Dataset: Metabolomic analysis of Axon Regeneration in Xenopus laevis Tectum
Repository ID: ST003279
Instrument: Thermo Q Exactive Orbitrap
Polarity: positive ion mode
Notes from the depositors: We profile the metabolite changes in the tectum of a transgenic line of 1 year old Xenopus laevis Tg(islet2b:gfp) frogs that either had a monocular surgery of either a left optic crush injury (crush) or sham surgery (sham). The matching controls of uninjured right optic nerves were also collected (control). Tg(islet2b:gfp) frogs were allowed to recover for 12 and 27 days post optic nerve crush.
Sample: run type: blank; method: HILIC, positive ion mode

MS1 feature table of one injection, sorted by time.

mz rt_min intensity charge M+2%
104.107 0.06 2.8e6 - -
167.154 0.06 7.9e5 1 -
102.091 0.10 4.6e6 1 -
74.097 0.10 2.4e6 - -
87.100 0.10 5.2e5 - -
104.107 0.13 4.4e6 1 1
86.097 0.13 1.2e6 - -
285.333 0.17 1.8e6 - -
74.097 0.25 1.5e6 1 -
104.107 0.31 2.2e7 1 -
284.330 0.31 1.5e7 1 2
102.091 0.31 3.7e6 1 -
332.329 0.31 1.7e6 - -
86.097 0.31 1.3e6 - -
279.092 0.31 1.0e6 1 -
284.330 0.37 1.4e7 - -
104.107 0.37 4.0e6 1 -
332.330 0.37 1.7e6 1 3
304.298 0.37 1.7e6 1 2
146.117 0.37 1.3e6 1 -
167.154 0.37 9.6e5 1 5
298.309 0.37 9.0e5 1 -
279.092 0.37 6.8e5 1 -
113.107 0.37 5.9e5 1 -
74.097 0.39 1.3e6 1 -
86.097 0.42 1.4e6 - -
102.091 0.42 7.4e5 - -
74.097 0.45 4.9e5 - -
284.329 0.48 2.9e7 1 2
256.298 0.48 3.0e6 1 1
304.298 0.48 3.0e6 1 2
332.329 0.48 2.9e6 1 2
167.153 0.48 2.4e6 1 4
298.309 0.48 1.8e6 1 2
279.092 0.48 1.7e6 1 -
282.314 0.48 8.6e5 1 2
113.107 0.48 7.3e5 1 -
300.324 0.48 7.1e5 1 -
263.087 0.48 7.1e5 1 3
139.122 0.48 6.4e5 1 -
233.200 0.48 6.0e5 1 -
360.360 0.48 5.3e5 1 2
104.107 0.51 2.2e7 1 -
74.097 0.51 2.7e6 1 -
86.097 0.54 4.8e6 1 -
104.107 0.55 1.5e7 1 -
74.097 0.55 3.7e6 1 -
104.107 0.64 4.9e6 - -
352.181 0.64 6.2e5 1 -
104.107 0.69 2.6e7 1 -
88.112 0.69 1.4e6 1 -
104.107 0.72 4.3e6 - -
285.333 0.72 3.6e6 - -
256.299 0.72 1.7e6 1 -
146.117 0.72 1.6e6 1 -
279.092 0.72 1.4e6 1 2
298.309 0.72 1.1e6 1 2
167.154 0.72 8.5e5 1 6
113.107 0.72 7.4e5 1 -
104.107 0.74 6.1e6 - -
74.097 0.76 1.4e6 - -
104.107 0.85 7.6e5 - -
104.107 0.87 4.0e6 - -
74.097 0.87 2.5e6 1 -
102.091 0.87 7.2e5 - -
146.117 0.88 7.5e5 1 -
279.092 0.88 5.8e5 1 -
104.107 0.92 7.5e6 1 -
104.107 0.94 3.3e6 1 -
104.107 1.04 1.3e7 1 -
86.097 1.04 5.0e6 1 -
74.097 1.04 2.3e6 - -
88.112 1.04 7.6e5 - -
146.117 1.06 8.1e5 - -
104.107 1.10 3.7e6 - -
256.298 1.10 1.8e6 - -
298.309 1.10 1.1e6 - -
104.107 1.14 8.0e6 1 -
74.097 1.14 2.4e6 1 -
105.042 1.15 1.2e6 1 -
284.330 1.17 6.2e7 1 2
104.107 1.17 1.3e7 1 -
332.329 1.17 7.6e6 1 3
304.298 1.17 7.6e6 1 2
74.097 1.17 3.9e6 1 -
86.097 1.17 2.9e6 1 -
279.092 1.17 2.4e6 1 -
102.091 1.17 1.9e6 1 -
113.107 1.17 1.6e6 1 -
360.360 1.17 1.6e6 1 3
300.324 1.17 1.4e6 1 -
318.291 1.17 1.3e6 1 30
233.200 1.17 1.1e6 1 -
352.181 1.17 1.0e6 1 -
263.088 1.17 9.9e5 1 4
344.226 1.17 9.9e5 1 -
282.314 1.17 9.8e5 1 30
257.302 1.17 9.4e5 1 -
125.107 1.17 9.2e5 1 -
83.061 1.17 9.1e5 1 -
388.252 1.17 8.6e5 1 -
321.220 1.17 8.5e5 1 -
305.155 1.17 7.8e5 1 -
353.143 1.17 7.7e5 1 -
139.122 1.17 7.6e5 1 -
300.200 1.17 7.5e5 1 -
299.312 1.17 7.4e5 1 -
432.278 1.17 6.9e5 1 -
118.122 1.17 6.6e5 - -
273.166 1.17 6.4e5 1 -
532.382 1.17 6.2e5 1 6
610.369 1.17 6.2e5 1 25
346.309 1.17 6.2e5 1 -
217.104 1.17 6.2e5 1 -
261.129 1.17 6.0e5 1 -
324.149 1.17 5.7e5 1 -
576.408 1.17 5.7e5 1 8
203.174 1.17 5.7e5 1 -
132.101 1.17 5.6e5 - -
566.343 1.17 5.1e5 1 35
349.181 1.17 5.0e5 1 -
228.268 1.17 4.9e5 1 -
326.376 1.17 4.9e5 1 -
104.107 1.24 2.8e6 - -
285.333 1.24 1.8e6 - -
104.107 1.25 1.5e6 - -
74.097 1.28 2.3e6 - -
285.333 1.31 6.7e6 - -
304.298 1.31 3.5e6 - -
298.309 1.31 1.9e6 1 -
167.153 1.31 1.4e6 1 5
300.324 1.31 7.2e5 1 -
282.314 1.31 7.1e5 1 -
233.200 1.31 6.7e5 1 -
263.087 1.31 5.8e5 1 -
257.302 1.31 5.7e5 - -
74.097 1.35 1.4e6 - -
104.107 1.36 3.1e6 - -
279.092 1.36 1.3e6 1 -
113.107 1.36 9.6e5 1 -
352.181 1.36 5.4e5 1 -
284.330 1.43 1.4e7 - -
104.107 1.43 7.7e6 - -
74.097 1.43 3.9e6 1 -
104.107 1.45 2.2e6 - -
74.097 1.48 9.1e5 - -
104.107 1.52 8.2e6 - -
86.097 1.52 3.2e6 - -
105.042 1.53 8.2e5 - -
284.330 1.55 3.7e7 - -
104.107 1.55 6.6e6 - -
256.299 1.55 3.3e6 - -
102.091 1.55 1.3e6 - -
104.107 1.57 3.3e7 1 -
74.097 1.57 8.0e6 - -
83.061 1.57 3.0e6 1 -
79.990 1.57 1.7e6 - -
88.112 1.57 1.7e6 - -
87.100 1.57 6.2e5 - -
146.117 1.63 2.3e6 - -
125.107 1.63 7.8e5 - -
217.104 1.63 5.4e5 1 -
105.042 1.66 2.2e6 - -
88.112 1.66 1.7e6 - -
83.061 1.66 1.5e6 - -
113.107 1.66 1.4e6 - -
279.092 1.68 2.7e6 1 2
352.181 1.68 1.4e6 1 -
324.149 1.68 8.6e5 1 -
118.122 1.68 5.4e5 1 -
203.174 1.68 5.0e5 - -
284.330 1.72 5.4e7 1 2
104.107 1.72 4.9e7 1 -
86.097 1.72 2.0e7 1 -
74.097 1.72 1.6e7 1 -
102.091 1.72 1.0e7 1 -
332.329 1.72 5.5e6 1 3
304.298 1.72 5.4e6 1 2
256.298 1.72 4.7e6 1 -
83.061 1.72 4.6e6 1 -
298.309 1.72 3.6e6 1 2
88.112 1.72 2.8e6 1 -
146.117 1.72 2.6e6 1 -
105.110 1.72 2.4e6 1 -
113.107 1.72 1.4e6 1 -
300.324 1.72 1.4e6 1 -
167.153 1.72 1.1e6 1 -
360.360 1.72 1.1e6 1 4
282.314 1.72 1.0e6 1 -
263.088 1.72 9.6e5 1 -
318.291 1.72 9.3e5 1 33
87.092 1.72 9.2e5 - -
233.200 1.72 9.1e5 - -
344.226 1.72 8.5e5 - -
353.144 1.72 8.1e5 1 -
95.060 1.72 7.7e5 - -
532.382 1.72 7.5e5 1 -
388.252 1.72 7.2e5 1 -
576.408 1.72 6.6e5 - -
305.155 1.72 6.3e5 1 -
566.343 1.72 5.6e5 1 33
139.122 1.72 5.5e5 1 -
69.045 1.72 5.3e5 - -
620.434 1.72 5.3e5 1 -
228.267 1.72 5.1e5 - -
104.107 1.76 2.0e7 - -
104.107 1.81 1.3e7 - -
74.097 1.81 8.6e6 1 -
285.333 1.81 6.0e6 - -
83.061 1.81 2.0e6 1 -
298.309 1.81 2.0e6 - -
105.042 1.81 1.8e6 1 -
352.181 1.81 1.3e6 1 -
146.117 1.81 1.1e6 - -
324.150 1.81 8.9e5 1 -
113.107 1.81 6.9e5 - -
79.990 1.81 6.2e5 - -
125.107 1.81 5.5e5 - -
104.107 1.87 2.5e7 1 -
146.117 1.87 1.1e6 1 -
88.112 1.87 1.0e6 - -
279.092 1.90 1.7e6 1 -
74.097 1.91 1.7e6 - -
104.107 1.93 2.9e6 - -
104.107 1.94 1.0e7 - -
74.097 1.96 6.7e6 1 -
104.107 1.98 1.3e7 1 -
74.097 1.98 1.0e7 1 -
86.097 1.98 4.7e6 1 -
102.091 1.98 2.8e6 1 -
83.061 1.98 1.6e6 1 -
352.181 1.98 1.5e6 1 2
324.149 1.98 9.3e5 1 -
88.112 1.98 7.5e5 - -
300.200 1.98 5.5e5 - -
100.112 1.98 4.9e5 - -
104.107 2.00 1.2e7 1 -
74.097 2.00 6.9e6 1 -
86.097 2.00 5.0e6 1 -
279.092 2.00 2.6e6 1 2
105.042 2.00 2.0e6 1 -
298.309 2.00 1.7e6 1 1
113.107 2.00 1.1e6 1 -
300.324 2.00 7.3e5 1 -
79.990 2.00 5.5e5 - -
146.117 2.02 2.0e6 1 -
167.154 2.02 6.5e5 1 8
104.107 2.08 1.1e7 - -
74.097 2.08 6.0e6 - -
304.298 2.08 1.9e6 - -
279.092 2.08 1.9e6 - -
113.107 2.08 1.2e6 - -
125.107 2.08 6.1e5 - -
104.107 2.13 3.5e6 - -
279.092 2.13 1.8e6 - -
74.097 2.14 2.6e6 - -
104.107 2.15 2.2e7 - -
74.097 2.15 9.9e6 1 -
86.097 2.15 8.4e6 1 -
88.112 2.15 1.3e6 1 -
83.061 2.15 1.1e6 1 -
146.117 2.15 9.3e5 - -
104.107 2.20 2.4e7 - -
102.091 2.20 4.9e6 - -
86.097 2.20 4.7e6 - -
279.092 2.20 3.4e6 1 1
304.298 2.20 1.9e6 - -
113.107 2.20 1.4e6 1 -
167.153 2.20 6.6e5 1 -
118.122 2.20 5.2e5 - -
113.107 2.24 8.8e5 1 -
282.314 2.24 5.2e5 1 5
105.110 2.29 1.5e6 1 -
352.181 2.29 1.1e6 1 -
100.112 2.29 1.1e6 1 -
87.100 2.29 5.0e5 - -
74.097 2.30 8.9e6 1 -
83.061 2.30 2.2e6 1 -
105.042 2.30 9.3e5 1 -
324.150 2.30 7.1e5 1 -
74.097 2.32 2.1e6 - -
104.107 2.36 2.9e7 1 -
284.330 2.36 2.3e7 1 2
74.097 2.36 1.9e7 1 -
279.092 2.36 2.5e6 1 2
256.298 2.36 2.0e6 - -
146.117 2.36 1.8e6 1 -
298.309 2.36 1.7e6 1 2
352.180 2.36 1.7e6 1 2
100.112 2.36 1.4e6 1 -
324.149 2.36 9.1e5 1 -
300.324 2.36 8.8e5 1 -
87.100 2.36 6.8e5 - -
79.990 2.36 6.7e5 - -
125.107 2.36 6.6e5 1 -
305.302 2.36 6.3e5 1 -
69.045 2.36 5.8e5 - -
167.153 2.36 5.5e5 1 9
95.060 2.36 5.3e5 1 -
81.045 2.36 5.3e5 - -
282.314 2.36 4.9e5 1 8
263.088 2.36 4.9e5 1 7
102.128 2.36 4.9e5 - -
74.097 2.47 2.5e6 - -
104.107 2.53 1.4e7 1 -
284.330 2.54 4.8e7 1 2
74.097 2.54 2.0e7 1 -
332.329 2.54 6.0e6 1 2
304.298 2.54 5.7e6 1 2
279.092 2.54 4.3e6 1 1
83.061 2.54 4.2e6 1 -
256.298 2.54 3.8e6 1 1
352.180 2.54 2.9e6 1 2
298.309 2.54 2.6e6 1 2
146.117 2.54 2.3e6 1 -
100.112 2.54 2.0e6 1 -
113.107 2.54 1.7e6 1 -
324.149 2.54 1.6e6 1 -
300.324 2.54 1.3e6 1 -
125.107 2.54 1.2e6 1 -
360.360 2.54 1.2e6 1 3
318.290 2.54 9.8e5 1 32
344.226 2.54 9.4e5 1 -
388.252 2.54 8.9e5 1 -
263.088 2.54 8.8e5 1 3
300.200 2.54 8.4e5 1 -
167.153 2.54 8.0e5 1 6
139.122 2.54 7.5e5 1 -
141.138 2.54 6.8e5 1 -
233.200 2.54 6.7e5 1 -
282.314 2.54 6.6e5 1 10
118.122 2.54 6.5e5 1 -
240.179 2.54 6.4e5 1 -
353.143 2.54 6.1e5 1 -
432.278 2.54 5.8e5 1 -
203.174 2.54 5.7e5 1 -
576.408 2.54 5.5e5 1 6
532.382 2.54 5.4e5 1 -
256.174 2.54 5.3e5 1 -
305.155 2.54 5.2e5 1 -
118.086 2.54 5.2e5 - -
217.104 2.54 5.1e5 1 -
111.091 2.54 4.9e5 1 -
328.231 2.54 4.9e5 1 -
104.107 2.57 4.0e7 1 -
74.097 2.57 2.0e7 1 -
102.091 2.57 8.3e6 1 -
105.042 2.57 3.5e6 1 -
88.112 2.57 2.4e6 1 -
79.990 2.57 1.0e6 - -
95.060 2.57 9.0e5 1 -
87.100 2.57 8.4e5 - -
69.045 2.57 7.2e5 - -
74.097 2.59 8.0e6 1 -
104.107 2.60 6.5e6 - -
74.097 2.60 6.3e6 - -
83.061 2.60 2.2e6 1 -
100.112 2.60 1.4e6 - -
104.107 2.68 1.9e7 1 -
284.330 2.68 1.4e7 - -
86.097 2.68 5.3e6 1 -
100.112 2.68 1.4e6 1 -
279.092 2.68 1.4e6 1 -
104.107 2.70 2.6e6 - -
105.042 2.70 5.3e5 - -
74.097 2.72 2.6e6 - -
74.097 2.75 2.4e6 - -
83.061 2.76 8.0e5 - -
74.097 2.81 2.4e6 - -
86.097 2.85 6.2e5 - -
83.061 2.87 1.6e6 - -
146.117 2.87 1.0e6 1 -
74.097 2.89 4.1e6 - -
104.107 2.89 3.2e6 - -
102.091 2.89 6.7e5 - -
74.097 2.92 4.6e6 1 -
104.107 2.93 9.8e6 - -
74.097 2.98 2.7e7 1 -
83.061 2.98 9.0e6 1 -
284.330 2.98 6.6e7 1 2
74.097 2.98 2.5e7 1 -
104.107 2.98 2.4e7 1 -
83.061 2.98 1.1e7 1 -
86.097 2.98 9.3e6 1 -
100.112 2.98 6.2e6 1 -
332.329 2.98 5.9e6 1 2
304.298 2.98 5.8e6 1 2
256.298 2.98 5.8e6 1 1
102.091 2.98 4.3e6 1 -
279.092 2.98 4.2e6 1 1
298.309 2.98 3.5e6 1 2
105.042 2.98 2.6e6 1 -
146.117 2.98 2.3e6 1 -
352.181 2.98 2.2e6 1 2
125.107 2.98 1.7e6 1 -
300.324 2.98 1.6e6 1 -
318.290 2.98 1.5e6 1 31
324.149 2.98 1.5e6 1 -
113.107 2.98 1.4e6 1 -
88.112 2.98 1.4e6 1 -
